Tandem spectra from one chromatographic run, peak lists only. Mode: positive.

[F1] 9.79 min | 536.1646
147.066 5
149.045 59
167.055 11
221.084 13
223.064 11
225.043 4
239.094 5
281.051 84
299.062 100
326.966 8
341.018 10
344.976 23
355.069 3
359.029 17
415.037 49

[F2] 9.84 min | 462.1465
381.286 3
398.486 2
399.314 8
417.379 11
444.467 17
445.154 100
446.215 3

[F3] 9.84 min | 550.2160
100.112 4
109.921 2
123.081 3
149.045 46
166.961 2
167.055 7
178.947 3
207.033 5
209.010 3
221.084 100
225.043 56
239.095 44
265.201 2
281.050 20
284.052 3
295.103 21
299.061 23
301.167 2
355.069 4
369.121 9
389.848 2
390.726 3
391.342 3
402.076 3
417.336 2

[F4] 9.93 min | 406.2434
109.132 8
123.113 9
125.073 14
131.047 10
134.977 10
157.081 8
171.111 11
179.088 9
183.215 9
187.209 8
191.162 8
276.263 61
277.031 9
285.241 9
309.214 9
316.249 14
325.189 14
332.369 11
343.259 61
346.273 14
360.288 9
361.183 100
361.922 11
364.152 10
367.961 10
371.431 14
388.393 92
389.345 30

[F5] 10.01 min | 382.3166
103.093 100
175.069 56
231.150 3
294.195 2
304.269 3
309.143 3
319.241 6
320.128 2
321.909 2
336.077 2
337.164 38
340.256 2
346.268 2
347.163 3
364.199 20
365.228 28
365.898 2
382.316 8

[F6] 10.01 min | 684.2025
106.848 2
149.045 32
167.055 5
205.761 2
221.084 35
223.065 6
225.043 30
231.742 2
239.094 16
266.997 5
281.051 11
285.010 29
299.062 15
338.957 2
341.017 74
342.987 2
348.162 2
355.070 58
359.028 100
400.984 12
418.995 5
429.088 36
458.006 3
475.004 7
520.160 2
578.464 3
630.265 2

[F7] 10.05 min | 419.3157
109.112 2
127.006 61
149.033 11
183.206 2
265.251 10
271.168 5
272.834 6
275.050 100
289.274 2
293.140 37
331.261 2
338.148 4
340.686 2
345.260 3
355.362 3
356.238 7
359.991 3
361.347 7
373.383 4
374.336 11
376.932 7
383.287 3
384.121 2
391.456 4
401.304 34
402.271 13
410.729 5
411.842 3

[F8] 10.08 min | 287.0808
137.088 2
173.050 3
175.092 2
177.026 100
184.026 2
187.132 4
189.044 2
195.119 4
205.020 5
223.078 5
225.075 5
226.939 12
229.109 4
242.125 7
243.118 6
246.103 3
251.219 4
255.200 2
269.169 37
270.243 12

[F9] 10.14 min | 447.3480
99.060 19
140.176 3
141.054 79
149.091 4
211.093 6
273.251 26
289.151 91
289.989 3
293.244 3
307.148 31
311.306 35
312.297 2
342.346 6
343.095 3
352.379 3
353.228 8
354.166 5
366.212 3
384.295 11
391.149 17
392.295 4
401.259 4
402.241 17
403.768 2
411.434 5
429.306 34
431.040 100
432.025 4

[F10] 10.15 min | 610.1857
149.045 18
167.055 3
221.084 25
239.095 14
266.998 5
281.051 14
285.010 27
299.062 17
344.976 4
355.070 100
400.986 11
415.037 9
418.996 6
425.326 4
489.056 2

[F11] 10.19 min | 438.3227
109.083 14
111.003 11
115.043 12
123.090 12
125.092 10
133.109 16
145.144 10
202.125 49
213.143 32
217.105 73
235.283 12
241.223 14
324.161 13
357.104 10
361.401 10
364.205 16
365.170 10
375.288 30
378.113 10
379.089 28
380.210 12
392.256 16
393.274 83
394.060 11
396.920 17
408.457 14
420.209 100
421.318 45

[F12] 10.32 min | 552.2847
221.084 2
331.131 5
387.193 18
395.102 25
433.154 12
451.164 100

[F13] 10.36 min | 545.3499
195.081 13
205.195 15
211.237 14
248.223 20
315.024 10
326.217 11
341.194 11
363.392 14
391.346 12
429.317 11
440.471 27
445.308 11
447.458 28
463.718 22
464.478 34
471.335 10
481.363 21
482.536 12
483.405 12
485.302 68
487.474 26
489.311 40
499.421 26
500.396 40
509.864 15
510.604 14
527.242 100
528.260 48

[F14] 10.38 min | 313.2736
83.103 11
91.110 23
109.076 12
123.134 9
125.138 4
129.073 4
137.121 4
149.024 14
151.152 7
163.156 3
169.074 3
183.102 16
201.092 7
205.030 100
213.124 6
221.975 4
225.230 4
239.077 57
241.139 3
253.178 45
257.236 44
258.082 3
267.245 10
268.167 7
277.272 8
281.343 5
295.249 52
296.242 16

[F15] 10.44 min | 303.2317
135.055 3
149.114 3
167.110 3
169.043 2
175.141 2
183.095 2
187.068 3
189.169 4
201.110 11
203.233 2
205.060 3
211.195 4
215.114 4
217.035 2
219.101 4
233.190 3
241.135 4
243.101 6
247.172 4
257.146 13
258.045 3
259.040 3
262.009 6
267.243 32
285.176 100
286.065 8

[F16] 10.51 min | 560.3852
123.049 7
179.145 19
183.956 9
195.153 8
209.089 10
267.232 7
305.206 10
354.187 7
414.995 8
425.270 13
430.444 14
439.395 9
443.453 11
449.317 10
455.234 10
461.215 33
479.284 15
481.261 8
482.559 9
487.233 9
497.377 55
501.363 7
513.501 11
515.428 100
524.292 8
525.129 12
542.307 90
543.369 69

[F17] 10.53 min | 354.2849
103.038 100
175.053 64
266.907 3
291.213 3
309.168 9
336.262 12
337.224 38

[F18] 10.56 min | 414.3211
85.067 2
95.043 2
97.034 3
109.147 2
111.051 3
123.126 2
137.140 4
144.057 1
144.964 9
151.067 1
157.097 1
161.127 1
175.072 1
193.108 9
211.132 23
217.096 6
235.230 4
253.279 1
271.246 1
325.246 1
337.219 3
351.265 4
354.378 1
355.226 19
369.249 7
396.287 3
397.383 1
414.320 100

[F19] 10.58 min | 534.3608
432.261 9
433.236 17
488.371 19
489.325 100
490.192 2

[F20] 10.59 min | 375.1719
263.047 60
319.110 100
375.172 42

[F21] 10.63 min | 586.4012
179.143 5
245.161 5
257.207 6
261.210 5
265.180 7
277.272 6
387.394 6
417.376 8
423.246 6
445.377 5
451.112 7
469.391 6
473.325 5
486.500 12
487.326 100
488.202 6
488.919 6
505.343 21
507.389 9
523.305 39
526.358 16
528.308 5
530.267 7
541.453 27
542.497 9
545.230 17
568.407 56
569.401 38

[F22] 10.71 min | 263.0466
107.031 4
109.150 9
125.020 5
135.058 6
141.122 3
149.142 6
151.097 4
163.095 11
175.084 5
177.107 10
183.128 3
193.043 3
201.092 3
203.116 8
204.120 4
205.123 14
206.186 3
207.047 11
216.221 6
218.097 4
222.156 9
225.970 3
227.103 14
231.060 3
235.113 5
244.213 7
245.133 100
246.203 10

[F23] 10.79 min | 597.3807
184.139 10
255.274 10
297.114 12
298.677 14
367.425 9
368.307 9
369.188 11
406.419 10
423.027 15
442.943 12
454.311 16
456.439 11
466.168 13
481.955 18
495.605 10
497.572 12
498.684 20
505.035 40
523.597 11
534.460 49
540.129 18
541.306 37
551.760 41
552.487 53
561.005 18
577.600 17
579.273 100
580.180 25

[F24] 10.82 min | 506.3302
95.084 2
100.112 3
115.075 2
118.014 2
353.189 7
375.157 3
375.178 3
376.176 34
377.178 49
432.237 24
433.241 74
461.221 100
489.304 49

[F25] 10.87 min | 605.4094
265.210 3
545.437 3
546.401 18
547.373 100
548.169 3
560.320 3

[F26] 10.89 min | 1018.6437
375.359 21
403.374 9
462.106 15
471.794 14
501.447 21
531.381 22
532.320 65
532.989 25
535.259 10
600.533 40
679.499 11
730.657 7
733.723 17
760.511 23
839.573 6
854.260 11
897.690 12
933.278 17
937.224 21
938.678 10
974.985 24
977.495 7
982.782 19
998.987 46
1000.574 100
1001.641 17

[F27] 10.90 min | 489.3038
319.109 7
320.113 21
321.115 20
375.175 7
376.175 60
377.178 100
432.236 2
433.244 7

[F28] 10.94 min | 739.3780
195.141 22
300.880 12
307.911 11
309.276 10
313.254 11
334.229 15
421.242 17
510.307 17
523.358 11
531.271 12
545.867 10
549.257 10
551.517 11
553.285 13
554.400 85
567.327 13
569.429 12
609.294 14
618.239 11
641.647 15
651.361 18
656.696 10
665.383 13
683.252 19
694.440 15
695.252 13
721.437 100
722.637 12

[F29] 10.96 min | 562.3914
137.043 4
152.911 6
267.286 6
321.270 6
328.137 6
397.256 5
405.286 7
418.450 5
433.248 9
461.394 7
464.299 8
465.405 6
471.213 8
474.505 4
481.322 9
487.366 55
488.171 5
489.499 8
499.399 11
502.319 7
506.235 7
507.281 6
515.456 14
517.360 100
518.377 9
544.301 43
545.377 26
559.244 5

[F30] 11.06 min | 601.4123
191.232 14
243.118 15
317.038 18
329.221 13
383.228 19
389.416 19
471.191 15
487.314 16
488.385 17
502.456 45
503.363 32
510.189 15
520.417 28
527.287 21
538.436 43
541.358 13
543.032 66
545.267 64
546.292 23
556.132 24
556.836 17
560.230 19
563.292 14
564.982 20
583.485 52
584.355 100
585.488 28
589.354 19

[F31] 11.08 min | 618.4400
131.125 9
132.042 81
243.161 7
291.041 13
313.344 8
379.017 10
438.030 8
451.154 7
465.267 7
519.416 28
520.378 13
531.427 10
537.373 24
545.372 10
546.407 29
555.341 46
558.422 10
559.345 14
560.326 100
562.350 12
572.123 7
573.391 22
576.234 9
581.483 7
583.416 9
600.488 68
601.401 73
609.956 10

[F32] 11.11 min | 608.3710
267.225 12
268.197 11
391.059 7
423.347 20
460.262 7
471.326 9
475.478 12
478.472 11
487.374 7
497.180 8
503.239 10
507.294 16
510.350 9
521.258 7
526.842 8
535.231 18
545.295 13
548.318 12
549.290 12
551.109 8
552.337 29
553.232 28
562.670 16
563.401 34
577.343 7
590.300 36
591.334 100
592.324 9

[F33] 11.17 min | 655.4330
315.213 5
323.383 5
329.227 5
341.420 11
371.380 6
470.389 23
512.366 4
525.370 4
542.286 4
543.293 11
545.497 29
555.392 5
557.439 9
558.356 4
577.337 4
581.505 5
592.601 5
596.118 5
597.373 50
598.201 5
599.297 100
600.332 13
602.549 4
609.146 5
619.148 9
625.596 4
637.521 20
638.521 10

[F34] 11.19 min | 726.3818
325.113 18
326.175 21
376.982 21
406.131 25
413.937 24
423.337 19
504.272 19
531.391 20
541.601 64
550.485 24
564.227 23
596.529 20
621.608 21
628.474 54
635.530 23
639.452 40
648.947 29
654.268 59
655.538 23
663.446 48
664.278 29
666.259 38
668.362 20
681.600 56
688.438 38
708.264 100
709.266 46
710.123 33

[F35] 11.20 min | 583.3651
135.847 3
142.912 3
146.005 3
165.031 5
195.041 42
196.044 10
259.113 3
314.124 4
359.693 3
369.054 6
369.177 5
370.186 10
425.112 54
426.116 100
481.174 32
482.178 83

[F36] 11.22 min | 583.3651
481.183 34
482.220 100
520.418 3
522.190 2
525.328 7
526.241 4
527.313 18
537.587 5
538.334 7
565.483 5
566.493 2
583.371 3

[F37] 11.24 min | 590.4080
248.253 12
283.299 12
402.257 12
403.277 16
418.292 20
424.328 15
447.324 13
449.451 38
460.348 12
467.379 26
471.309 17
485.249 23
489.299 18
490.310 13
503.403 26
517.379 13
519.296 13
527.385 51
532.929 45
534.221 23
542.268 53
545.450 82
546.474 17
549.010 16
562.387 14
572.249 100
573.363 68
581.941 16

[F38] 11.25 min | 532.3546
319.110 5
375.172 100
431.235 81
487.297 28
532.355 5

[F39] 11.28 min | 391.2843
113.045 30
148.954 100
166.962 22
261.041 24
279.095 97
335.193 5
346.209 3
373.276 9

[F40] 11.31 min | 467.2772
123.070 3
185.002 4
195.184 3
234.207 2
266.985 4
287.924 3
313.289 5
320.271 4
342.297 4
349.321 4
360.196 3
369.240 7
379.112 7
402.491 3
404.247 12
407.260 11
408.963 7
411.134 6
412.084 3
421.240 4
422.330 31
423.053 8
424.906 3
426.058 3
426.745 3
431.228 6
449.294 100
450.264 16

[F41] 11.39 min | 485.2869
128.061 6
139.008 6
205.169 7
246.216 7
295.176 12
297.060 6
301.178 8
313.331 6
329.033 6
364.435 7
365.354 7
369.457 7
373.175 7
384.253 16
395.324 7
397.260 6
411.297 14
422.321 52
427.373 14
428.188 16
429.419 61
439.683 27
440.402 67
444.257 6
449.024 12
467.196 69
468.304 100
477.088 38

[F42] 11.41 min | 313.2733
81.096 12
83.077 22
91.054 24
97.075 20
109.133 19
111.150 5
123.166 25
125.130 8
129.058 8
137.082 9
139.165 4
147.111 3
148.955 20
165.119 8
183.130 13
201.097 7
204.975 100
221.177 9
239.064 65
240.127 4
253.112 36
254.163 7
257.273 59
268.153 7
277.316 5
281.308 11
295.306 53
296.211 13

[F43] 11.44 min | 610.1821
149.045 15
167.055 3
221.084 26
225.043 3
239.095 12
266.998 6
281.051 13
285.010 30
299.062 19
326.966 2
344.977 4
355.070 100
400.985 13
415.037 11
418.995 6
425.325 4
489.055 2

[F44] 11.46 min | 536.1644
147.066 6
149.045 64
167.055 15
184.073 3
221.084 13
223.063 8
225.043 6
239.095 7
281.051 85
299.062 100
326.966 8
341.018 10
344.976 28
355.069 2
359.029 14
376.173 2
377.178 9
378.181 11
379.184 4
415.037 30
433.239 3
434.243 5
435.244 3

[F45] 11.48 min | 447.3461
95.085 4
98.984 11
121.102 13
135.116 8
137.000 68
149.024 20
155.010 100
193.026 38
211.036 46
217.099 7
219.208 8
237.223 8
241.002 26
283.894 4
288.304 4
293.243 4
297.127 6
311.258 89
343.017 5
361.026 9
386.388 5
388.844 4

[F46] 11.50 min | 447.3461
99.097 10
121.070 2
141.008 53
148.965 6
154.969 6
192.916 6
210.944 14
219.217 3
241.024 9
289.104 77
297.220 3
307.143 33
307.958 2
311.233 100
312.206 11
327.244 3
345.190 3
359.377 2
365.268 3
373.266 4
384.357 9
391.201 11
402.433 6
419.342 3
429.195 12
430.988 79
432.048 3

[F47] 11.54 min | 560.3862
137.016 13
171.200 13
197.042 21
253.138 13
265.190 11
312.170 12
342.191 16
379.330 11
403.386 23
422.350 15
423.376 11
432.265 12
441.230 13
455.037 11
461.488 14
473.198 11
479.402 26
486.378 10
487.478 57
497.321 100
502.328 16
504.190 16
515.351 98
518.135 27
524.358 19
532.720 14
542.360 100
543.349 64

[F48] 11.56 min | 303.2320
161.039 2
167.053 3
173.040 2
175.130 3
183.175 3
187.064 3
189.137 2
201.114 12
203.130 3
205.091 3
207.097 2
215.045 3
219.102 3
221.215 3
233.178 4
239.171 2
241.197 3
243.150 5
247.147 4
257.124 9
267.189 26
285.186 100
286.010 4

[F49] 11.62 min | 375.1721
263.047 50
319.109 100
375.172 52

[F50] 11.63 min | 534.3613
106.115 2
108.040 2
319.109 3
360.209 2
375.171 21
376.175 83
377.178 90
397.726 3
431.239 3
432.238 41
433.241 100
444.842 2
488.299 5
489.303 41
515.256 2
534.356 7

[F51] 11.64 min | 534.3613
432.257 13
433.233 18
487.330 3
488.341 38
489.275 100
490.200 2

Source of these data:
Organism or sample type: Mus musculus
Acquired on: LTQ Orbitrap Velos Pro
Sample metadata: time: 4 days; method: lipidomics LC-MS/MS positive mode, LTQ Orbitrap Velos Pro; material: lung
Study: Mouse lung lipidomics response to a wild type infectious clone of H7N9 Influenza virus and mutants
Tags: omics, lipidomics, H7N9
